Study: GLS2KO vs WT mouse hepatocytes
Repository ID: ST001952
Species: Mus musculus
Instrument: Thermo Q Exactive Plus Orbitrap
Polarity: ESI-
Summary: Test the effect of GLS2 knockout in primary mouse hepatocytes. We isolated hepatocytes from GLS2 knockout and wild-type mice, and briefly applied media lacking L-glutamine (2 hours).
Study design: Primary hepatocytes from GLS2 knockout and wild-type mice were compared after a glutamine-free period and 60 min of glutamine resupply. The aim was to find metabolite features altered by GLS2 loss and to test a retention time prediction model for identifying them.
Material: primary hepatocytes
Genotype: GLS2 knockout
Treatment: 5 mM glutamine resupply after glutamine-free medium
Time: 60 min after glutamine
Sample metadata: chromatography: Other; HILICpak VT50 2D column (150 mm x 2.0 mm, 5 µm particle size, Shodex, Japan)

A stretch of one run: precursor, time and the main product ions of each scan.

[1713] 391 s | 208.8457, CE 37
|Ion m/z|Intensity [%]|
|---|---|
|92.928|100|
|150.887|1|

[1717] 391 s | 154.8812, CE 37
|Ion m/z|Intensity [%]|
|---|---|
|94.925|100|
|96.922|45|

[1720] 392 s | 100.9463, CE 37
|Ion m/z|Intensity [%]|
|---|---|
|100.946|100|
|84.951|4|

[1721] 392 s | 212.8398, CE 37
|Ion m/z|Intensity [%]|
|---|---|
|94.925|100|
|92.928|23|
|96.922|23|

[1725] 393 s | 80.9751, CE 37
|Ion m/z|Intensity [%]|
|---|---|
|50.153|100|
|56.979|84|
|55.318|83|

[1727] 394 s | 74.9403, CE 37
|Ion m/z|Intensity [%]|
|---|---|
|72.993|100|
|74.940|65|
|72.470|22|
|52.046|12|
|64.949|9|

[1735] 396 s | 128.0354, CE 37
|Ion m/z|Intensity [%]|
|---|---|
|128.036|100|
|72.400|3|
|82.030|2|
|57.671|2|
|53.478|2|
|53.435|2|
|51.188|2|

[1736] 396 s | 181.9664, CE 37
|Ion m/z|Intensity [%]|
|---|---|
|124.008|100|
|79.958|11|
|181.967|1|

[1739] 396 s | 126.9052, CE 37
|Ion m/z|Intensity [%]|
|---|---|
|126.905|100|

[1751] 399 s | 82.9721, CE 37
|Ion m/z|Intensity [%]|
|---|---|
|72.270|100|
|51.524|62|
|55.468|61|
|63.104|59|
|59.769|53|

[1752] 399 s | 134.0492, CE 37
|Ion m/z|Intensity [%]|
|---|---|
|134.049|100|
|72.396|7|
|55.930|5|
|73.990|4|

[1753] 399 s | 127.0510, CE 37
|Ion m/z|Intensity [%]|
|---|---|
|126.905|100|
|127.048|1|

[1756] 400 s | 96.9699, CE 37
|Ion m/z|Intensity [%]|
|---|---|
|70.957|100|
|53.002|14|

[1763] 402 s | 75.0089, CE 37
|Ion m/z|Intensity [%]|
|---|---|
|75.009|100|
|72.993|7|

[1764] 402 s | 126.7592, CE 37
|Ion m/z|Intensity [%]|
|---|---|
|126.905|100|
|127.048|1|

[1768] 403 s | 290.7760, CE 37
|Ion m/z|Intensity [%]|
|---|---|
|126.905|100|
|290.776|28|
|94.925|8|
|96.922|7|
|71.920|2|

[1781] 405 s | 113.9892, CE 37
|Ion m/z|Intensity [%]|
|---|---|
|102.528|100|
|54.999|90|
|97.861|89|
|110.523|87|
|51.912|81|
|77.766|76|

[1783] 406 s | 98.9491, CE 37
|Ion m/z|Intensity [%]|
|---|---|
|98.949|100|
|82.954|5|

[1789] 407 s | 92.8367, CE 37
|Ion m/z|Intensity [%]|
|---|---|
|92.928|100|
|93.019|1|

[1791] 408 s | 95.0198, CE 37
|Ion m/z|Intensity [%]|
|---|---|
|86.938|100|

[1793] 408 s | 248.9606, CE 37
|Ion m/z|Intensity [%]|
|---|---|
|112.986|100|
|194.281|4|
|217.933|4|
|109.711|4|
|66.494|4|
|70.621|3|

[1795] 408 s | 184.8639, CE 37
|Ion m/z|Intensity [%]|
|---|---|
|126.905|100|
|184.864|38|
|71.398|7|
|81.513|2|
|54.260|2|
|76.524|2|
|99.535|2|
|56.583|2|
|101.069|1|

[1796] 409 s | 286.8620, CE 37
|Ion m/z|Intensity [%]|
|---|---|
|92.928|100|
|102.957|8|
|150.887|3|
|218.874|3|
|94.925|3|
|65.061|1|

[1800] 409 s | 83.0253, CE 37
|Ion m/z|Intensity [%]|
|---|---|
|83.025|100|
|76.405|6|

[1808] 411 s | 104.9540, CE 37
|Ion m/z|Intensity [%]|
|---|---|
|76.959|100|
|72.993|31|
|75.009|31|
|104.954|19|
|96.026|15|

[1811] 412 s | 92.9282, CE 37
|Ion m/z|Intensity [%]|
|---|---|
|92.928|100|

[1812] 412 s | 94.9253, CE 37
|Ion m/z|Intensity [%]|
|---|---|
|94.925|100|
|71.747|4|

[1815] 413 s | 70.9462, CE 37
|Ion m/z|Intensity [%]|
|---|---|
|70.946|100|
|57.560|7|
|52.532|6|
|60.197|5|

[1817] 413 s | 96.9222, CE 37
|Ion m/z|Intensity [%]|
|---|---|
|96.922|100|
|67.611|1|
|51.712|1|
|54.217|1|
|72.748|1|
|61.139|1|

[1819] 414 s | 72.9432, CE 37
|Ion m/z|Intensity [%]|
|---|---|
|72.943|100|
|71.067|6|

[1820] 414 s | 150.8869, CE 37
|Ion m/z|Intensity [%]|
|---|---|
|92.928|100|

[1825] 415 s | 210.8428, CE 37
|Ion m/z|Intensity [%]|
|---|---|
|94.925|100|
|92.928|96|
|152.884|3|

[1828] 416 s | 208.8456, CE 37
|Ion m/z|Intensity [%]|
|---|---|
|92.928|100|

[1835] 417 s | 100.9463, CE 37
|Ion m/z|Intensity [%]|
|---|---|
|100.946|100|
|84.951|5|

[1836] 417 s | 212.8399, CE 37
|Ion m/z|Intensity [%]|
|---|---|
|94.925|100|
|96.922|25|
|92.928|23|

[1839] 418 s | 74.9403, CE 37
|Ion m/z|Intensity [%]|
|---|---|
|72.993|100|
|74.940|16|

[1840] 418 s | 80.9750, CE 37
|Ion m/z|Intensity [%]|
|---|---|
|71.338|100|
|77.244|21|
|63.988|18|

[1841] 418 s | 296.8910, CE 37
|Ion m/z|Intensity [%]|
|---|---|
|92.928|100|
|102.957|42|
|160.916|3|
|237.093|2|
|228.904|2|
|57.014|1|

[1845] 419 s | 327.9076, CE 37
|Ion m/z|Intensity [%]|
|---|---|
|126.905|100|

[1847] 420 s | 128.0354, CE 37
|Ion m/z|Intensity [%]|
|---|---|
|128.036|100|
|82.030|3|
|56.922|2|

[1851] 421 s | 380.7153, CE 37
|Ion m/z|Intensity [%]|
|---|---|
|126.905|100|
|380.716|11|
|71.329|2|

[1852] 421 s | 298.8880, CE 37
|Ion m/z|Intensity [%]|
|---|---|
|94.925|100|
|104.954|26|
|102.957|21|
|126.906|7|
|162.913|3|
|256.776|2|
|278.994|2|
|104.103|2|
|173.833|2|
|116.895|2|

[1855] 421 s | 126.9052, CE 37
|Ion m/z|Intensity [%]|
|---|---|
|126.905|100|

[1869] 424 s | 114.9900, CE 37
|Ion m/z|Intensity [%]|
|---|---|
|56.642|100|
|64.409|84|
|52.861|84|

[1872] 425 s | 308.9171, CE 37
|Ion m/z|Intensity [%]|
|---|---|
|104.954|100|
|112.986|12|
|102.957|4|
|116.135|3|
|304.278|2|

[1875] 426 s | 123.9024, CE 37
|Ion m/z|Intensity [%]|
|---|---|
|123.902|100|
|79.958|81|
|71.937|8|
|106.021|3|

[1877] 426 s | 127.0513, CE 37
|Ion m/z|Intensity [%]|
|---|---|
|126.905|100|
|127.050|1|

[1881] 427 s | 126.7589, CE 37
|Ion m/z|Intensity [%]|
|---|---|
|126.905|100|
|127.049|1|
|126.756|1|

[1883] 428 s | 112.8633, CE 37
|Ion m/z|Intensity [%]|
|---|---|
|84.991|100|
|68.996|23|
|61.992|19|
|66.927|19|
|96.964|18|

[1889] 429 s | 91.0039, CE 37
|Ion m/z|Intensity [%]|
|---|---|
|88.248|100|
|70.914|85|

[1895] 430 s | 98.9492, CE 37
|Ion m/z|Intensity [%]|
|---|---|
|98.949|100|
|82.954|6|

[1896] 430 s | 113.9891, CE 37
|Ion m/z|Intensity [%]|
|---|---|
|70.595|100|
|70.599|47|
|97.390|29|
|52.243|15|
|97.406|13|
|51.406|12|

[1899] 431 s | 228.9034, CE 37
|Ion m/z|Intensity [%]|
|---|---|
|92.928|100|
|102.957|26|
|72.577|2|
|217.667|2|
|109.746|2|
|130.193|2|
|68.496|1|
|82.918|1|
|129.209|1|
|167.247|1|
|116.319|1|
|78.791|1|
|89.515|1|
|56.403|1|

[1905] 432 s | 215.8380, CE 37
|Ion m/z|Intensity [%]|
|---|---|
|215.838|100|
|126.905|47|
|98.239|2|
|61.522|2|
|149.056|2|

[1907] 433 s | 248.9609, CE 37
|Ion m/z|Intensity [%]|
|---|---|
|112.986|100|
|70.495|3|

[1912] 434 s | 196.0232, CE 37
|Ion m/z|Intensity [%]|
|---|---|
|128.036|100|
|71.657|6|
|126.905|2|
|192.347|2|
|71.661|2|
|95.057|2|
|87.355|1|
|67.764|1|

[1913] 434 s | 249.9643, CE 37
|Ion m/z|Intensity [%]|
|---|---|
|112.986|100|
|113.989|93|
|202.085|9|
|54.982|9|

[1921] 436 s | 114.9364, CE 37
|Ion m/z|Intensity [%]|
|---|---|
|114.937|100|
|63.691|4|
|53.036|4|

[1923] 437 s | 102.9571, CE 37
|Ion m/z|Intensity [%]|
|---|---|
|59.014|100|
|74.962|41|
|72.415|17|
|61.512|10|
|95.463|9|
|89.428|8|

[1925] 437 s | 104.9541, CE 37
|Ion m/z|Intensity [%]|
|---|---|
|76.959|100|
|54.164|22|
|54.090|18|

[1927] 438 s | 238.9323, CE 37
|Ion m/z|Intensity [%]|
|---|---|
|102.957|100|
|112.986|10|

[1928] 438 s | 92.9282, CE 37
|Ion m/z|Intensity [%]|
|---|---|
|92.928|100|
|73.200|7|
|69.405|6|
|81.338|5|
|62.046|4|

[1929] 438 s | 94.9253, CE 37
|Ion m/z|Intensity [%]|
|---|---|
|94.925|100|
|87.426|6|
|75.715|6|
|87.232|6|
|77.653|6|

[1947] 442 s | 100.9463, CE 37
|Ion m/z|Intensity [%]|
|---|---|
|100.946|100|
|71.233|7|
|57.035|4|
|84.951|3|

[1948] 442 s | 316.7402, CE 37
|Ion m/z|Intensity [%]|
|---|---|
|112.986|100|
|180.973|5|
|316.741|3|

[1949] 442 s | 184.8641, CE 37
|Ion m/z|Intensity [%]|
|---|---|
|126.905|100|
|184.865|42|
|77.489|4|
|173.896|4|

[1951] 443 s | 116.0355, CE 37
|Ion m/z|Intensity [%]|
|---|---|
|74.210|100|
|60.503|98|
|80.125|93|
|72.526|92|

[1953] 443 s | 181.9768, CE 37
|Ion m/z|Intensity [%]|
|---|---|
|113.989|100|
|132.523|54|
|150.629|44|
|58.115|40|

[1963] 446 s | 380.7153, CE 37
|Ion m/z|Intensity [%]|
|---|---|
|126.905|100|
|380.715|13|

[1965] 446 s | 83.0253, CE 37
|Ion m/z|Intensity [%]|
|---|---|
|83.025|100|
|59.894|10|
|60.340|9|
|50.744|9|

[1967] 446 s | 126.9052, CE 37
|Ion m/z|Intensity [%]|
|---|---|
|126.905|100|
|127.054|1|

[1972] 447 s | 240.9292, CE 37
|Ion m/z|Intensity [%]|
|---|---|
|104.954|100|
|71.464|15|
|97.310|5|
|117.608|5|
|209.817|4|
|112.986|4|
|53.619|4|
|58.431|4|
|86.823|4|

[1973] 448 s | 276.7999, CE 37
|Ion m/z|Intensity [%]|
|---|---|
|126.905|100|
|276.800|79|
|109.496|6|
|84.451|5|
|132.060|5|
|151.656|5|
|75.133|5|
|204.482|4|

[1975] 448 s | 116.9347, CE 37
|Ion m/z|Intensity [%]|
|---|---|
|116.935|100|
|73.030|63|
|95.064|6|

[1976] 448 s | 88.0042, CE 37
|Ion m/z|Intensity [%]|
|---|---|
|73.411|100|

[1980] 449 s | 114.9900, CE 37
|Ion m/z|Intensity [%]|
|---|---|
|56.235|100|
|58.831|94|
|59.656|94|
|90.125|79|

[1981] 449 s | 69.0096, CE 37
|Ion m/z|Intensity [%]|
|---|---|
|69.010|100|
|67.939|44|

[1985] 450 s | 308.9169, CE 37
|Ion m/z|Intensity [%]|
|---|---|
|104.954|100|
|112.986|7|
|96.593|3|
|64.664|3|
|54.387|3|
|103.345|3|
|216.498|3|
|77.411|3|
|54.440|3|
|101.779|3|
|68.166|3|
|178.637|3|
|69.634|3|
|51.732|3|

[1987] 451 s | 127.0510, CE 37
|Ion m/z|Intensity [%]|
|---|---|
|126.905|100|

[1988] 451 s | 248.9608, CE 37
|Ion m/z|Intensity [%]|
|---|---|
|112.986|100|
|114.990|48|
|186.239|22|
|61.899|20|

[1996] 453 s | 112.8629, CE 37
|Ion m/z|Intensity [%]|
|---|---|
|84.991|100|
|72.401|74|
|68.996|71|
|82.383|53|
|103.719|49|
|53.462|49|

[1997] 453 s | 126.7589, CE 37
|Ion m/z|Intensity [%]|
|---|---|
|126.905|100|
|127.052|1|

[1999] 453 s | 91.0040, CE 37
|Ion m/z|Intensity [%]|
|---|---|
|72.686|100|
|71.034|61|

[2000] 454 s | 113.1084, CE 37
|Ion m/z|Intensity [%]|
|---|---|
|84.991|100|
|72.092|92|
|100.939|53|
|93.992|41|
|75.896|40|

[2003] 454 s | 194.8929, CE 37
|Ion m/z|Intensity [%]|
|---|---|
|126.905|100|
|70.615|5|
|194.894|4|

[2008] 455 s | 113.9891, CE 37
|Ion m/z|Intensity [%]|
|---|---|
|86.393|100|
|80.265|92|
|56.093|87|
|51.871|87|
|50.468|84|
|83.928|84|
|95.009|82|
|61.224|81|
|50.198|79|
|100.695|79|

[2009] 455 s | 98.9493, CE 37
|Ion m/z|Intensity [%]|
|---|---|
|98.949|100|
|82.954|5|

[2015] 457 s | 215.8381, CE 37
|Ion m/z|Intensity [%]|
|---|---|
|215.838|100|
|126.905|58|
|70.508|17|
|70.504|4|
|97.382|4|
|144.347|2|
|62.661|2|
|138.962|2|
|50.772|2|
|67.632|2|

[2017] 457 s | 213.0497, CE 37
|Ion m/z|Intensity [%]|
|---|---|
|145.062|100|
|127.051|18|
|142.610|5|
|80.721|4|
|58.839|4|
|104.468|4|
|103.139|4|

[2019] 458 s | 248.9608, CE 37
|Ion m/z|Intensity [%]|
|---|---|
|112.986|100|
|180.974|1|
|112.861|1|

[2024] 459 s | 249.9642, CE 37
|Ion m/z|Intensity [%]|
|---|---|
|113.989|100|
|112.986|93|
|140.079|11|
|212.225|9|
|242.250|9|
|206.834|9|
